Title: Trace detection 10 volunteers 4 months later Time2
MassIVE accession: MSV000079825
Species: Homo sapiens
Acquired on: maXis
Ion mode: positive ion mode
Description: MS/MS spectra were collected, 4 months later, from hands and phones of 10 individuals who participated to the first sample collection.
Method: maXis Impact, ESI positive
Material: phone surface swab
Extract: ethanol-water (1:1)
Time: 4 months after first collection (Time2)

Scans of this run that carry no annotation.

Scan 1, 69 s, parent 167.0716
  Peak m/z  Intensity
  167.0703        100
  137.0244         97
  125.9874         72
  143.9995         48
  133.0534         40
  162.0120         31
  120.1328         30
  154.0218         30
  156.0290         30
  127.0382         28

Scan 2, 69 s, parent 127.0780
  Peak m/z  Intensity
  114.0474        100
  105.0422         88
   84.9599         70
   99.0787         66
  127.0754         60
   99.0900         44
  109.0306         44
  119.9998         44
  107.0550         44
   99.0044         43

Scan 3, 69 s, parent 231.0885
  Peak m/z  Intensity
  231.0852        100
  188.1209         31
  146.0439         29
  209.0551         26
  175.0647         25
  187.1229         24
  187.0287         22
  192.0222         20
  105.0710         19
  188.9897         19

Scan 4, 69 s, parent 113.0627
  Peak m/z  Intensity
   85.0657        100
   94.0403         23
  100.9445         23
  110.9131         12

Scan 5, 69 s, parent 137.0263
  Peak m/z  Intensity
  137.0232        100
  126.0443         17
  109.9364         13
  129.0392         12
   75.0051         11
  121.0901         10
  109.0288         10
  130.9999         10
  110.8565          6
   98.9965          5

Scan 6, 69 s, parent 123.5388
  Peak m/z  Intensity
  102.0330        100
   91.0271         86
   89.0236         58
   88.0218         56
   79.0188         51
   94.0153         51
  100.0328         45
   97.0281         40
  112.0309         40
   81.0157         36

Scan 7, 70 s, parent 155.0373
  Peak m/z  Intensity
  155.0351        100
   93.0341         21
  137.0246         20
  111.0459         16
  109.0300          6
  134.0333          4
  102.9965          4
  139.0244          3
  119.0860          3
   91.0500          3

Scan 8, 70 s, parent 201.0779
  Peak m/z  Intensity
  201.0772        100
  137.0253         36
  115.0423         20
  167.0653         19
  187.0251         19
  179.0104         18
  164.0397         18
  172.0811         18
  180.0664         18
   93.8688         17

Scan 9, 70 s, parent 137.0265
  Peak m/z  Intensity
  137.0238        100
  126.0434         29
  115.0508         14
  105.9788         14
  133.0558         12
  107.0119         11
  118.9666         11
  119.9541         10
   81.0373          8
  120.8736          8

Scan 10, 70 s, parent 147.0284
  Peak m/z  Intensity
  137.0250        100
  137.0640         55
  124.0515         51
  114.0454         49
  106.0075         47
   85.0120         45
  138.0263         43
   96.0369         42
  124.0167         39
  147.0270         39

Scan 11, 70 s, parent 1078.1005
  Peak m/z  Intensity
  157.0853        100
  697.0764         11
  440.5034         11
  607.6994         11
  636.7136         10
  887.2578         10
  158.0867         10
  812.9044          9
  366.1190          9
  346.8927          9

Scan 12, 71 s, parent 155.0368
  Peak m/z  Intensity
  155.0341        100
  111.0448         32
  137.0245         21
   93.0340         20
   97.9911         16
  113.9678          9
  136.9779          5
  122.0339          5
   98.9769          5
  127.0375          5

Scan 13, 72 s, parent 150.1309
  Peak m/z  Intensity
  150.1290        100
  132.0038          8
  135.1035          6
  129.0484          5
  140.0484          3
  123.0899          3
   89.0613          3
  128.9647          3
  128.0236          3
  141.9887          3

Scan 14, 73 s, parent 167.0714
  Peak m/z  Intensity
  125.9856        100
   84.9602         61
  143.9992         43
   93.8610         41
  117.0059         41
  139.0516         40
  126.0121         39
  147.0656         38
  125.0370         37
  147.0246         35

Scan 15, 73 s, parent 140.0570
  Peak m/z  Intensity
   95.0467        100
  108.0313         79
  112.0753         78
  135.0444         72
   82.0266         67
  113.0635         67
   98.9831         62
  121.9547         61
   97.0616         57
  118.9666         41

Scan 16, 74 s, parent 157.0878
  Peak m/z  Intensity
  157.0842        100
  106.9935         24
  134.0338         19
  117.0403         18
  137.0313         18
  147.0245         18
  143.0198         16
  127.0822         15
  133.9825         15
  145.0500         15

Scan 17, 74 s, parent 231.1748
  Peak m/z  Intensity
  231.1735        100
   86.0972         66
  209.0527         46
  142.0148         43
  175.1149         43
  164.9688         42
  195.0985         42
  157.1124         41
  191.0375         41
  196.1284         40

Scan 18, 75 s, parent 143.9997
  Peak m/z  Intensity
  125.9866        100
  122.0360         39
  119.0165         35
  117.9874         34
   75.0086         33
  108.9932         29
  126.9902         28
   84.9583         28
  133.0719         28
  122.0195         26

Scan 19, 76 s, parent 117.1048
  Peak m/z  Intensity
  117.1040        100
  100.0754         67
  100.0946         26
  101.0826         24
  109.0223         24
   97.9518         23
   98.9629         19
   99.9493         18
   99.9672         16

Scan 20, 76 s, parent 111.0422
  Peak m/z  Intensity
  100.0329        100
   88.0251         98
   97.0140         55
   88.0074         53
   93.9574         48
  100.0110         47
   91.0272         45
   98.0050         43
  111.0437         43
  102.0373         43

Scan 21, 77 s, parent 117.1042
  Peak m/z  Intensity
  117.1032        100
  100.0755         31
   96.0329         19
  101.0326         18
  106.0075         17
  106.0382         16
   96.0154         15
   88.9298         13
  100.9746         11

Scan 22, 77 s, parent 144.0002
  Peak m/z  Intensity
  143.9966        100
   84.9619         81
  127.0766         78
  125.9853         71
  123.0516         44
   97.0282         39
  139.0023         38
   93.0702         37
  122.0229         37
  121.0289         36

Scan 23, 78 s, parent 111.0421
  Peak m/z  Intensity
   88.0238        100
  111.0454         80
   79.0202         65
   89.0275         60
   98.9729         42
   91.0273         37
  101.0327         22
   99.9613         10

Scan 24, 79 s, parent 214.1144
  Peak m/z  Intensity
  155.0715        100
  165.0585         57
  157.0851         54
  194.9653         54
  199.0998         54
  155.9969         52
  179.0478         50
  181.0399         47
  183.9813         45
  125.9861         43

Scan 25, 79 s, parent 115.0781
  Peak m/z  Intensity
  115.0759        100
   97.0649         23
   96.9950         13
   97.9874          8

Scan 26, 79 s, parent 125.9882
  Peak m/z  Intensity
   84.9599        100
   88.0267         72
  115.0306         69
   97.0342         64
  108.9871         58
  109.1056         51
   79.0186         50
  100.9907         49
  102.9724         44
   99.0026         37

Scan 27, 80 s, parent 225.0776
  Peak m/z  Intensity
  225.0751        100
  110.9783         26
  202.9996         26
   97.9736         25
  167.0691         24
  204.0416         24
  184.9898         23
  167.0486         22
  206.0592         22
  109.0703         21

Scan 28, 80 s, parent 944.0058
  Peak m/z  Intensity
  466.5495        100
  315.1362         74
  820.7144         73
  700.9180         68
  796.9205         65
  240.1052         64
  868.5835         57
  441.9041         56
  385.8994         54
  692.0941         53

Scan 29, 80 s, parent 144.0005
  Peak m/z  Intensity
  125.9877        100
  127.0330         74
   84.9599         69
  140.1805         50
   95.0468         44
  138.9930         44
  120.0305         43
  104.0097         38
  114.9676         36
   97.1009         34

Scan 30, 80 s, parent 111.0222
  Peak m/z  Intensity
   79.0177        100
  101.0227         97
  107.0120         93
  109.0453         88
   91.0254         83
   97.0107         78
   77.0180         75
   97.0303         74
   88.0070         66
   99.0085         55

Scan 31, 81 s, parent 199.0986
  Peak m/z  Intensity
  199.0949        100
  181.0866         16
  163.0809         11
  107.0838          9
  153.0897          9
  161.0531          7
  112.0120          7
  192.0554          7
  137.0974          7
  139.0773          6

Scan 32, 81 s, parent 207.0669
  Peak m/z  Intensity
  207.0635        100
  170.0246         19
  189.0385         17
  153.0897         17
  167.0737         16
  110.0220         16
  204.0471         15
  191.0225         14
  161.0607         14
  147.9574         14

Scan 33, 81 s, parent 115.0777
  Peak m/z  Intensity
  115.0769        100
   97.0658         85
  101.0306         27
   97.9695         21

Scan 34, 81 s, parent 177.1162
  Peak m/z  Intensity
  141.0914        100
   97.0656         52
  159.1009         39
  142.0954         27
  177.1126         21
  132.0074         15
  164.9866         13
  166.0876          9
  157.1547          8
  108.0230          8

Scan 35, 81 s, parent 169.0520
  Peak m/z  Intensity
  169.0483        100
  114.0411         17
  146.0343         17
  151.0716         17
  156.0514         17
  105.0322         15
  140.0365         14
  138.0492         14
  121.9392         14
  128.9488         13

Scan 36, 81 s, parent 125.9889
  Peak m/z  Intensity
   84.9593        100
   88.0218         63
  115.0357         57
  117.0381         52
  109.0472         52
   97.0262         48
   79.0165         47
  108.9849         41
   95.0466         38
  112.0415         37

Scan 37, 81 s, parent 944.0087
  Peak m/z  Intensity
  601.3182        100
  571.0371         97
  639.9410         92
  777.5988         86
  175.0305         83
  485.0014         83
  765.1953         73
  669.1448         71
  712.0411         71
  722.4451         70

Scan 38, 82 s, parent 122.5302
  Peak m/z  Intensity
   88.0226        100
   91.0252         82
   80.0157         54
  100.0353         47
   82.0148         43
   95.0850         43
  111.0466         37
  109.0223         34
  114.1388         31
  102.0332         30

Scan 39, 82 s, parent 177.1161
  Peak m/z  Intensity
  141.0920        100
   97.0647         23
  159.1023         17
  142.0942         13
  123.0821          5
   95.0861          4
  153.0552          4
   98.0667          4
  141.1480          3
  160.1076          3

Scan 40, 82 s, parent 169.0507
  Peak m/z  Intensity
  169.0489        100
  151.0820          9
   96.0095          8
   81.0730          8
   88.9654          8
  147.0469          8
  150.1295          7
  126.0991          7
  133.8949          7
  141.0929          7

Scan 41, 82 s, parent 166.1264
  Peak m/z  Intensity
  148.1125        100
  166.1236         92
  149.1166         12
   84.9580          6
  125.9918          5
  117.0691          5
  135.0781          5
  133.0878          5
   95.0253          4
  131.0090          4

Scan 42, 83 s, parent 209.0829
  Peak m/z  Intensity
  209.0806        100
   92.0286          8
  139.0303          7
  167.0328          7
  191.0335          7
  122.0733          6
  142.0669          6
  113.0994          6
  151.0404          6
  188.0743          6

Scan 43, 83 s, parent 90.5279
  Peak m/z  Intensity
   88.0229        100
   79.0185         32
   80.0335         27
   88.0013         20

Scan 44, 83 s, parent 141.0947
  Peak m/z  Intensity
  141.0916        100
   97.0657         97
   95.0907         14
  113.9682         10
  131.0409         10
  112.0183          9
   98.0714          9
  100.0169          9
  112.0520          9
   82.0261          8

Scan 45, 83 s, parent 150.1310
  Peak m/z  Intensity
  150.1286        100
  108.0333          9
  135.1021          6
  147.0606          6
   98.0187          6
  138.0508          6
  139.0303          5
  126.0477          5
   99.0440          5
  132.0023          4

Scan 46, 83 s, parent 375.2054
  Peak m/z  Intensity
  199.0943        100
  200.0982         25
  203.0304         10
  333.0443          9
  157.0883          8
  202.9907          8
  155.0738          7
  357.1982          7
  227.0664          7
  339.1699          7

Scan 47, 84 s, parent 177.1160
  Peak m/z  Intensity
  141.0915        100
   97.0654         29
  142.0951         18
  159.1020         17
  177.1150         11
  132.0049          9
  158.0415          5
  167.0482          4
   88.0162          4
  150.0151          4

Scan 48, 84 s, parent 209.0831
  Peak m/z  Intensity
  209.0797        100
  109.1095         17
  145.0618         16
  185.0108         16
  125.9895         16
  191.1517         15
  165.0274         15
  147.0388         13
  111.0808         13
  188.0527         13

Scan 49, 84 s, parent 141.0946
  Peak m/z  Intensity
   97.0649        100
  141.0922         57
   93.0317         14
  139.0467         14
  109.0201         14
  122.0468         13
  123.0846         13
   98.0640         12
  113.9666         12
  126.0454         12

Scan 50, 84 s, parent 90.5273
  Peak m/z  Intensity
   88.0227        100
   79.0171         91
   81.0175         27
   90.5265         21
   79.5197         15

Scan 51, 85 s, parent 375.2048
  Peak m/z  Intensity
  199.0918        100
  229.0620         30
  191.0675         27
  287.0166         27
  187.0902         25
  215.0627         25
  195.0316         24
   94.0712         24
  316.0866         24
  173.0455         24

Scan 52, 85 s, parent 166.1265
  Peak m/z  Intensity
  166.1240        100
  148.1131         92
  149.1167         27
  115.0582          7
  125.9887          7
  112.0920          5
  148.1753          5
  103.0813          5
  104.0575          5
  135.0824          4

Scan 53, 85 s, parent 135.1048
  Peak m/z  Intensity
  135.1021        100
   89.0611         68
  117.0897         30
  101.0325         19
   91.0803         17
  117.9614         17
  107.0694         17
  114.0240         16
  116.0068         15
  120.0303         15

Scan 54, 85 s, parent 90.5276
  Peak m/z  Intensity
   79.0178        100
   88.0249         94
   88.0013         52
   88.1115         11

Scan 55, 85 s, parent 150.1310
  Peak m/z  Intensity
  150.1288        100
  135.0488         10
  132.0056          7
  128.0193          6
  132.9639          5
  140.0365          5
  130.9634          5
  116.9691          5
  133.0855          5
   84.9587          4

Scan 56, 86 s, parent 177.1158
  Peak m/z  Intensity
  141.0910        100
   84.9642         35
  131.9995         32
  140.0812         27
  154.0021         26
  155.0684         25
  128.0329         24
   97.0649         22
  104.0085         22
  146.0607         22

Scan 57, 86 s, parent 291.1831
  Peak m/z  Intensity
  157.0848        100
  158.0884         33
  152.9099         10
  258.0170         10
  200.0441          9
  239.0543          9
  235.9719          8
  256.9951          7
  209.0349          7
  145.0810          7

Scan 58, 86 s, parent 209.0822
  Peak m/z  Intensity
  209.0795        100
  125.9873         56
  181.1038         31
  163.9631         30
  179.0235         30
  143.9589         29
  191.0307         27
  162.0979         26
  191.1517         26
  164.0319         23

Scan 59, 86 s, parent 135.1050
  Peak m/z  Intensity
  135.1042        100
   89.0595         57
  117.0907         19
   90.0671         16
  123.0164         15
  117.0576         15
  113.0636         14
  127.9971         12
   91.0766          9
   90.0803          6

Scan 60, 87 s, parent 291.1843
  Peak m/z  Intensity
  157.0850        100
   95.0487         12
  198.0957         12
  219.1185         11
  224.0689         10
  158.0919          9
  270.0957          9
  207.0031          8
  215.1332          8
  189.0666          8

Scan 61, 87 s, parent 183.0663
  Peak m/z  Intensity
   97.9700        100
  143.0699         63
  153.0678         60
  159.9717         58
   98.9749         58
  147.0802         58
  129.0914         56
  159.0141         56
  131.0388         55
  126.9343         54

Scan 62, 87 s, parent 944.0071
  Peak m/z  Intensity
  728.6647        100
  439.4058         84
  648.7576         77
  386.1028         73
  809.9910         63
  609.0154         62
  699.9962         62
  648.9350         61
  545.0311         57
  480.8648         56

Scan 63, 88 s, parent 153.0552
  Peak m/z  Intensity
  153.0522        100
  135.0994         32
  130.0518         19
  112.0045         16
  128.0195         15
  129.0190         15
  130.1449         15
  112.9958         14
  125.0577         13
  126.9700         13

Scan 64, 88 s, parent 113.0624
  Peak m/z  Intensity
  113.0605        100
   95.0500         20
   86.0583         13
   85.0629         13
  103.0207         12
   98.0089         11

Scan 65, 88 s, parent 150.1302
  Peak m/z  Intensity
  150.1293        100
  135.1060          9
  132.0042          9
  138.0489          7
  110.0680          6
  147.9986          6
  127.0485          5
  148.1536          4
  101.0206          4
  128.0218          4

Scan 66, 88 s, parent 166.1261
  Peak m/z  Intensity
  148.1129        100
  125.9860         63
  143.9987         32
   84.9605         28
  130.9635         25
  148.1378         24
  149.0974         21
  117.1027         21
  164.0677         20
  118.9644         20

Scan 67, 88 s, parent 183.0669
  Peak m/z  Intensity
  159.9685        100
  141.9587         74
   97.9710         49
  143.0222         38
  160.0421         35
  143.0769         34
  161.9660         31
   84.9496         31
  101.0666         31
  158.9061         31

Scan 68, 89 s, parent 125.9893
  Peak m/z  Intensity
   84.9622        100
   83.0526         51
   97.0655         46
  124.0383         46
   95.0516         45
  120.9873         45
  112.0268         43
  113.0592         43
  103.0187         43
  115.0636         43

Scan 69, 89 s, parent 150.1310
  Peak m/z  Intensity
  150.1276        100
  110.0063          7
  117.0381          6
  128.0198          6
  120.0783          5
  140.0366          5
  147.0486          5
  108.9856          4
  132.0022          4
  143.9662          4

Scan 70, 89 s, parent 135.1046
  Peak m/z  Intensity
  135.1031        100
  112.0310         40
  118.0176         38
  117.0929         28
  127.0395         27
   74.9379         26
   89.0602         26
  116.0348         25
  115.0187         25
  111.0368         23

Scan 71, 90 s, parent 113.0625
  Peak m/z  Intensity
  113.0617        100
   94.0713         28
  102.9642         27
   85.0670         23
   95.0485         22
   86.0575         19
   95.1088          7

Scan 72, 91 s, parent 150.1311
  Peak m/z  Intensity
  150.1287        100
  132.0046         13
  135.1034          6
  128.0192          4
  127.0351          4
  148.0397          3
  103.9622          3
  139.0323          3
  146.0321          3
  109.0660          3

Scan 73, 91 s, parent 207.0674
  Peak m/z  Intensity
  207.0640        100
  147.0801         15
  185.0788         12
  189.0392         12
  164.9740         12
  121.0246         12
  149.0562         11
  162.9811         11
  191.0117         11
  162.0905         10

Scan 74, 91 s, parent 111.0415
  Peak m/z  Intensity
  109.0390        100
  109.0203         70
  100.0150         65
   88.0033         58
   91.0272         55
  102.0313         53
  108.0458         53
  111.0411         53
   77.9991         48
   84.9588         47

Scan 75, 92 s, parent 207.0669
  Peak m/z  Intensity
  207.0646        100
  167.0321         13
  203.0390         13
  184.9758         11
  166.0672         10
  144.0610         10
  149.0663         10
  105.0282         10
  156.0216         10
  203.0078         10

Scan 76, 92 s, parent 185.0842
  Peak m/z  Intensity
  125.0594        100
  117.9821         85
  167.0700         85
  139.0760         81
  181.9712         74
  149.0610         69
  111.0818         62
  143.9641         60
  180.9861         52
   99.9722         44

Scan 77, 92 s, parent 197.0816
  Peak m/z  Intensity
  197.0790        100
  188.0744         33
  171.0409         32
  180.9835         32
   91.0537         29
   89.0593         27
  157.0876         26
  181.0129         26
  163.0801         25
  181.9889         25

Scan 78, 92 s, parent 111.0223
  Peak m/z  Intensity
   99.0143        100
   82.0202         68
   97.0093         65
  102.0353         65
   79.0219         52
   88.0224         47
   99.9911         19

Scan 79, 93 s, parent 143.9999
  Peak m/z  Intensity
  125.9865        100
   99.0084         50
   84.9606         47
  123.0383         40
  116.0670         37
  125.0966         37
   98.1055         33
  133.0443         32
  122.0212         31
  132.0476         30

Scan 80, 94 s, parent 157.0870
  Peak m/z  Intensity
  157.0856        100
  139.0046         15
  133.0535         14
  124.0537         12
  109.0660         12
   97.0675         12
  115.0486         12
  142.0053         11
  105.0191         11
  111.0767         11

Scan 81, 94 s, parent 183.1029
  Peak m/z  Intensity
  183.0999        100
   97.9701         26
  141.9589         22
  179.9889         19
  159.9675         14
  125.0618         14
  135.0166         13
  114.9632         12
  124.0293         11
  125.0342         11

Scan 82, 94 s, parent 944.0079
  Peak m/z  Intensity
  783.4930        100
  419.3399         85
  508.8098         82
  426.9215         81
  352.6878         75
  619.0552         72
  185.0408         68
  713.5611         67
  803.0495         67
  310.1250         64

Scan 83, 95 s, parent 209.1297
  Peak m/z  Intensity
  209.1279        100
  109.0452         10
  160.9724          8
  166.1108          8
  169.0219          8
  127.0553          8
  150.9940          7
  176.0510          7
  132.1734          7
  191.0418          7

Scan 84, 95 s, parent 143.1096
  Peak m/z  Intensity
  143.1089        100
  125.0975         46
   84.9598         19
  107.0865         19
  126.1003         13
   83.0853         11
   97.1012          9
  140.0460          9
   85.0658          8
  129.0506          8

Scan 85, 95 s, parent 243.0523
  Peak m/z  Intensity
  179.0718        100
  199.0653         80
  183.1011         62
  217.0771         49
  181.0517         49
  134.8663         48
  180.0751         38
  114.9718         37
  179.9702         36
  137.0560         34

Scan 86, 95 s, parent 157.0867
  Peak m/z  Intensity
  157.0828        100
  139.0758         31
  136.0522         23
  128.0265         23
  133.0522         22
   96.0037         20
   95.9715         18
  115.9641         18
  155.0338         17
  100.9966         17

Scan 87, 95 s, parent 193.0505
  Peak m/z  Intensity
  193.0465        100
  107.9610         55
  171.0904         55
  141.0582         52
  111.0159         48
  130.0473         40
  167.9653         37
  132.0613         36
  138.0653         36
  180.0610         36

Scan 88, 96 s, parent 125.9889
  Peak m/z  Intensity
   84.9600        100
  125.9899         31
  124.0499         23
  115.0315         22
  108.0851         21
  107.0862         20
  115.0486         20
   97.1047         17
   83.0853         16
  102.0172         15

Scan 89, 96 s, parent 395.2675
  Peak m/z  Intensity
  209.1277        100
  183.0995         25
  210.1333         23
  281.1268         16
  191.0611         11
  189.0664         10
  199.0669         10
  233.0372         10
  195.1347         10
  236.0721         10

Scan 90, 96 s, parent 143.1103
  Peak m/z  Intensity
  143.1083        100
  125.0975         53
  107.0852         17
   97.1032         11
   83.0534          4
  125.9858          4
   85.0647          3
   84.9593          3
  126.1015          3
  108.0902          3

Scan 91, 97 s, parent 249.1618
  Peak m/z  Intensity
  136.0741        100
  249.1629         23
  183.0953         12
  154.0870          8
  137.0816          8
  237.1552          7
  135.9015          6
  220.1123          6
  114.0932          5
  205.0491          5

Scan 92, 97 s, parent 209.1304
  Peak m/z  Intensity
  199.0800        100
  171.0891         93
  180.0794         91
  171.0358         90
  164.0398         87
  125.0934         83
  165.0201         83
  189.0638         83
  199.0616         81
   98.9748         80

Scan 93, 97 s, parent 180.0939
  Peak m/z  Intensity
  171.0873        100
  180.0926         93
   91.0299         23
  125.0978         19
  162.0822         17
  118.0459         15
  173.0825         13
  153.0751         13
  171.9010         12
  172.0881         12

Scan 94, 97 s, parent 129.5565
  Peak m/z  Intensity
  100.0368        100
  118.0460         84
   99.0521         43
  109.0405         38
   91.0329         36
  121.0509         36
  112.9958         35
   88.9787         33
   82.0199         32
   88.9580         30

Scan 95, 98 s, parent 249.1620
  Peak m/z  Intensity
  136.0743        100
  137.0770         17
  233.0722          9
  206.0679          5
  172.1021          5
  217.0747          4
  171.0854          4
  239.0733          4
  171.0672          4
  223.0245          4

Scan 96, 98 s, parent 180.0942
  Peak m/z  Intensity
  171.0858        100
  180.0929         64
  162.0773         29
  172.0879         19
  143.1072         15
  131.0457         11
   95.0837         10
  159.0769         10
  176.0618         10
  126.0971          9

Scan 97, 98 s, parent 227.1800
  Peak m/z  Intensity
  114.0934        100
  206.0698         20
  227.1762         17
  115.0976         13
  128.9626          6
  192.0805          4
   79.0167          4
  116.0650          4
  157.0552          4
   84.9167          4

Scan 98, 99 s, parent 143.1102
  Peak m/z  Intensity
  143.1076        100
  125.0971         47
  107.0864         24
   97.1003          9
  126.1001          8
   85.0657          7
  125.9842          3
  108.0913          2
  109.0431          2
   83.0884          2

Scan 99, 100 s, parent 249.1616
  Peak m/z  Intensity
  136.0744        100
  249.1587         18
  180.0877         14
  185.0435         14
  199.0799         13
   84.0422         12
   85.0304         11
  154.0829         11
  137.0754         11
  155.0636         11

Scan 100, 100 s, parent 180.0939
  Peak m/z  Intensity
  180.0904        100
  171.0858         92
  162.0812         40
  100.0349         16
  127.0508         15
  150.0247         14
  171.9949         14
  123.0097         13
  145.1099         13
   91.0557         12

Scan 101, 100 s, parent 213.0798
  Peak m/z  Intensity
  151.0419        100
  167.0704         77
  125.0606         63
  195.0931         63
  195.0695         54
  149.0604         54
  165.0573         50
  202.0647         40
   84.9606         39
  177.0532         39

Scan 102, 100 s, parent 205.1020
  Peak m/z  Intensity
  188.0723        100
  205.0983         28
  146.0614         19
  189.0754         10
  144.0806          5
  159.0946          4
  170.0592          3
  147.0633          3
  132.0811          2

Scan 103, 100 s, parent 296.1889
  Peak m/z  Intensity
  183.1003        100
  136.0718         16
  184.1036         14
  175.0517          6
  206.0762          6
  118.0458          5
  137.0849          5
  213.1468          5
  153.0307          5
  174.9279          5

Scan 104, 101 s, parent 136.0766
  Peak m/z  Intensity
  136.0736        100
  115.0273         17
  121.0880         16
   79.0573         15
  107.0555         15
   93.0702         14
   97.9932         12
  107.0509         12
  120.0827         11

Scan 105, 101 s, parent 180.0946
  Peak m/z  Intensity
  180.0917        100
  171.0887         49
  162.0800         43
  100.0389         28
  172.0915         27
  100.8647         27
  136.0592         27
  138.0887         25
  151.0699         24
  121.0574         23

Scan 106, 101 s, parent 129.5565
  Peak m/z  Intensity
  127.0533        100
  100.0358         98
  118.0449         60
  109.0389         56
  118.0112         55
   84.9570         44
   88.9523         43
  113.9583         36
  116.0091         35
  116.0713         22

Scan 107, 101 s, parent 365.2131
  Peak m/z  Intensity
  188.0707        100
  205.0977         92
  146.0623         26
  207.0664         25
  251.0827         22
  183.0992         20
  159.0890         19
  184.1026         18
  206.1052         17
  207.1145         16

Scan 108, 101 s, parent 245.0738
  Peak m/z  Intensity
  245.0702        100
  181.0502         69
  227.0636         63
  217.0762         56
  199.0669         41
  209.0524         33
  214.0746         33
  229.0984         29
  200.0611         28
  144.1095         26

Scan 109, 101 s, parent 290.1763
  Peak m/z  Intensity
  198.0882        100
  152.0852         51
  245.0671         39
  199.0900         31
  153.0848         27
  248.0644         27
  127.0485         26
  212.0644         26
  151.0797         24
  192.0169         24

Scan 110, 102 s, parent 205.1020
  Peak m/z  Intensity
  188.0722        100
  205.0991         49
  146.0623         29
  189.0738         18
  159.0928          8
  192.0529          4
  170.0627          4
  144.0804          4
  160.0976          4
  118.0660          3

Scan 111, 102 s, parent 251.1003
  Peak m/z  Intensity
  251.1001        100
  169.0402         62
  159.0994         50
  207.0717         47
  121.0356         45
  227.0908         45
  136.0732         43
  163.0447         43
  206.0421         43
  233.0587         43

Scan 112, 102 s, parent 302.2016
  Peak m/z  Intensity
  302.1985        100
  183.0995         57
  102.0921         20
  101.0247         16
  299.0562         16
  189.0912         15
  124.9932         15
  239.0609         15
  125.0978         15
  263.0899         15

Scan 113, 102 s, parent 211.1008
  Peak m/z  Intensity
  181.0869        100
  149.0689         86
  211.0972         85
  167.0687         83
  168.0713         59
  139.0426         55
  195.0765         54
  137.0990         49
  190.0565         48
  187.0225         47

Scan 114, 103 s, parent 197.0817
  Peak m/z  Intensity
  197.0802        100
  158.0043         45
  114.0306         44
  162.0500         44
  107.0531         42
  136.9336         42
  151.0358         42
  185.0616         40
  174.9741         39
   95.0506         37

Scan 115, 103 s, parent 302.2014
  Peak m/z  Intensity
  183.0999        100
  123.1156         63
  102.0906         50
  199.0624         47
  164.0347         35
  139.0376         35
  292.0969         35
  169.9367         33
  187.0606         33
  283.0591         30

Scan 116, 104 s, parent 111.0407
  Peak m/z  Intensity
  111.0445        100
   90.0086         74
   79.0184         69
   87.0054         66
   88.0089         65
   88.0220         63
   99.0125         62
  100.0141         51
   91.0235         21

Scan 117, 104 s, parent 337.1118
  Peak m/z  Intensity
  337.1078        100
  183.0915         54
  207.0346         51
  198.0873         50
  185.0031         48
  200.0416         48
  314.9666         48
  188.0855         46
  136.0686         43
  188.0036         43

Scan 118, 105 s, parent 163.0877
  Peak m/z  Intensity
  163.0848        100
  136.0743         19
  143.0482          9
  145.0116          8
  161.0456          8
  123.0449          8
  125.9882          7
  146.0319          7
  143.9961          7
  157.9816          6
